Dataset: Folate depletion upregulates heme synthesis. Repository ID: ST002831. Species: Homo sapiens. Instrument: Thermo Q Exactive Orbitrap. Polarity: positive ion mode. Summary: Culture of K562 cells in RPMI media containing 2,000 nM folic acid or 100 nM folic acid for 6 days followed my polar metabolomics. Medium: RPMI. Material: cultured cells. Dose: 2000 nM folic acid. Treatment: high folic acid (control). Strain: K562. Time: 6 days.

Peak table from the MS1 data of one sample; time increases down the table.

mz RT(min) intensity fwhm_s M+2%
162.076 11.90 5.5e5 70 -
219.098 11.90 2.0e5 28 -
211.003 11.90 2.0e5 11 -
388.110 11.90 1.4e5 15 -
144.066 11.90 1.2e5 87 -
214.180 11.90 1.1e5 349 -
100.039 11.90 1.1e5 411 -
331.077 11.94 1.4e6 13 -
249.072 11.94 1.1e6 13 -
259.021 11.94 6.3e5 15 -
563.950 11.94 5.2e5 13 -
499.004 11.94 4.6e5 15 -
279.082 11.94 3.6e5 20 -
523.972 11.94 2.9e5 15 -
309.129 11.94 2.1e5 9 -
277.032 11.94 1.7e5 13 -
544.906 11.94 1.6e5 11 -
355.098 11.94 1.4e5 28 -
184.065 11.94 1.3e5 24 -
215.030 11.94 1.3e5 11 -
184.082 11.94 1.2e5 17 -
328.088 11.94 1.2e5 13 -
171.040 11.94 1.1e5 13 -
299.051 11.94 1.0e5 15 -
519.110 11.97 8.8e5 13 -
522.923 11.97 7.6e5 15 -
320.062 11.97 3.9e5 17 -
547.973 11.97 3.4e5 15 -
321.093 11.97 2.3e5 13 -
540.934 11.97 2.2e5 13 -
524.956 11.97 2.1e5 15 -
968.944 11.97 1.4e5 11 -
528.927 11.97 1.2e5 13 -
97.027 11.97 1.1e5 15 -
990.917 11.97 1.1e5 9 -
344.061 12.01 1.1e6 13 -
444.032 12.01 6.5e5 24 -
194.085 12.01 4.6e5 207 -
97.029 12.01 2.1e5 15 -
312.035 12.01 1.8e5 26 -
375.224 12.01 1.7e5 17 -
547.142 12.01 1.2e5 11 -
474.992 12.01 1.1e5 13 -
337.088 12.01 1.1e5 15 -
623.067 12.01 1.1e5 9 -
302.051 12.01 1.1e5 15 -
261.072 12.01 1.0e5 13 -
239.139 12.05 1.1e6 196 -
269.029 12.05 8.2e5 20 -
172.024 12.05 4.1e5 26 -
338.065 12.05 3.7e5 13 -
243.026 12.05 3.4e5 17 -
188.116 12.05 2.9e5 15 -
225.016 12.05 2.3e5 15 -
338.342 12.05 2.2e5 309 -
380.083 12.05 2.1e5 13 -
200.165 12.05 2.0e5 491 -
176.995 12.05 1.9e5 13 -
846.949 12.05 1.7e5 15 -
862.919 12.05 1.6e5 11 -
828.258 12.05 1.5e5 22 -
227.055 12.05 1.4e5 128 -
378.949 12.05 1.4e5 20 -
184.066 12.05 1.4e5 33 -
308.044 12.05 1.3e5 19 -
421.109 12.05 1.3e5 13 -
292.066 12.05 1.2e5 44 -
408.078 12.05 1.2e5 13 -
271.056 12.05 1.2e5 13 -
384.056 12.05 1.2e5 11 -
389.119 12.05 1.1e5 22 -
340.019 12.05 1.0e5 31 -
310.009 12.08 3.9e5 13 -
824.973 12.08 3.7e5 13 -
292.982 12.08 3.0e5 13 -
441.099 12.08 2.1e5 13 -
393.078 12.08 2.0e5 22 -
225.039 12.08 1.7e5 31 -
320.055 12.08 1.6e5 9 -
304.982 12.08 1.2e5 13 -
218.975 12.08 1.2e5 11 -
419.977 12.08 1.0e5 20 -
362.985 12.12 1.6e6 15 -
127.039 12.12 4.0e5 15 -
680.999 12.12 2.4e5 13 -
264.071 12.12 2.2e5 15 -
304.066 12.12 2.0e5 17 -
207.006 12.12 2.0e5 15 -
702.982 12.12 2.0e5 11 -
400.970 12.12 1.6e5 13 -
362.072 12.15 1.4e6 13 -
345.045 12.15 1.4e6 13 -
390.103 12.15 1.3e6 15 -
210.061 12.15 7.3e5 13 -
190.108 12.15 4.4e5 233 -
313.019 12.15 2.8e5 13 -
154.045 12.15 2.7e5 532 -
193.035 12.15 2.6e5 13 -
256.030 12.15 2.0e5 13 -
175.024 12.15 1.8e5 13 -
147.029 12.15 1.6e5 11 -
240.142 12.15 1.4e5 109 -
139.003 12.15 1.3e5 13 -
211.108 12.15 1.2e5 48 -
266.967 12.19 6.2e5 46 -
448.109 12.19 2.0e5 13 -
301.067 12.23 1.5e6 15 -
199.108 12.23 1.1e6 28 -
243.061 12.23 3.6e5 15 -
367.027 12.23 2.7e5 13 -
112.050 12.23 1.1e5 11 -
230.990 12.23 1.1e5 17 -
383.001 12.23 1.1e5 11 -
505.961 12.30 6.1e5 15 16
353.004 12.30 5.3e5 17 -
273.072 12.30 4.8e5 15 -
464.082 12.30 4.3e5 15 -
371.014 12.30 2.1e5 17 -
356.076 12.34 5.3e5 13 -
521.940 12.34 3.7e5 15 -
309.129 12.34 3.7e5 7 -
339.264 12.34 3.4e5 151 -
364.203 12.34 2.5e5 20 -
284.197 12.34 2.0e5 55 -
606.086 12.34 1.9e5 15 -
505.976 12.34 1.5e5 20 -
287.088 12.34 1.4e5 17 -
384.968 12.34 1.2e5 46 -
543.922 12.34 1.0e5 17 -
233.655 12.34 1.0e5 22 -
306.093 12.41 3.8e5 13 -
328.075 12.45 2.7e5 13 -
623.569 12.45 1.0e5 13 -
360.093 12.48 3.3e5 15 -
352.991 12.48 1.2e5 13 -
434.087 12.48 1.2e5 31 -
383.014 12.48 1.1e5 18 -
332.061 12.52 3.4e5 18 -
337.017 12.52 3.3e5 15 -
315.035 12.56 1.4e6 18 -
210.040 12.56 2.7e5 15 -
424.103 12.59 9.3e5 15 -
424.073 12.59 5.9e5 20 -
407.046 12.59 1.2e5 18 -
429.028 12.59 1.2e5 22 -
125.071 12.63 4.1e5 31 -
241.119 12.63 3.4e5 37 -
744.682 12.63 1.1e5 11 -
369.250 12.66 1.1e6 24 -
185.129 12.66 5.0e5 24 -
129.139 12.74 5.3e5 18 -
259.129 12.74 2.6e5 33 -
72.081 12.74 1.4e5 24 -
115.087 12.77 8.1e5 20 -
988.528 12.77 3.7e5 20 -
933.667 12.77 1.9e5 28 -
112.112 12.77 1.4e5 18 -
230.114 12.77 1.0e5 28 -
357.250 12.81 5.7e5 26 -
933.722 12.81 3.0e5 22 -
988.883 12.81 2.1e5 24 -
933.610 12.81 2.0e5 13 -
70.065 12.81 1.1e5 20 -
179.129 12.85 2.4e5 28 -
988.823 12.85 2.4e5 37 -
933.554 12.85 2.2e5 11 -
934.555 12.85 1.6e5 13 -
884.578 12.85 1.5e5 9 -
306.076 12.88 7.4e5 18 -
988.589 12.88 4.7e5 24 -
988.705 12.88 4.6e5 26 -
884.633 12.88 1.7e5 18 -
372.035 12.92 7.6e5 15 -
340.063 12.92 5.2e5 28 -
422.036 12.92 1.6e5 15 -
989.000 12.92 1.4e5 11 -
989.058 12.92 1.1e5 9 -
405.010 12.96 1.1e6 15 -
598.069 12.96 5.9e5 15 -
262.051 12.96 5.1e5 18 -
603.025 12.96 2.7e5 15 -
250.038 12.96 2.5e5 13 -
152.057 12.96 2.2e5 20 -
989.587 12.96 2.1e5 7 -
581.042 12.96 1.6e5 18 -
989.527 12.96 1.6e5 15 -
988.942 12.96 1.3e5 11 -
989.881 12.96 1.2e5 15 -
934.612 12.96 1.1e5 28 -
561.945 12.99 5.9e5 20 -
545.966 12.99 4.4e5 20 23
988.646 12.99 3.8e5 26 -
933.833 12.99 3.5e5 24 -
988.470 12.99 2.8e5 24 -
988.764 12.99 2.6e5 35 -
563.978 12.99 2.2e5 18 -
583.928 12.99 2.0e5 24 -
545.983 12.99 1.6e5 15 -
884.789 12.99 1.3e5 18 -
884.737 12.99 1.2e5 33 -
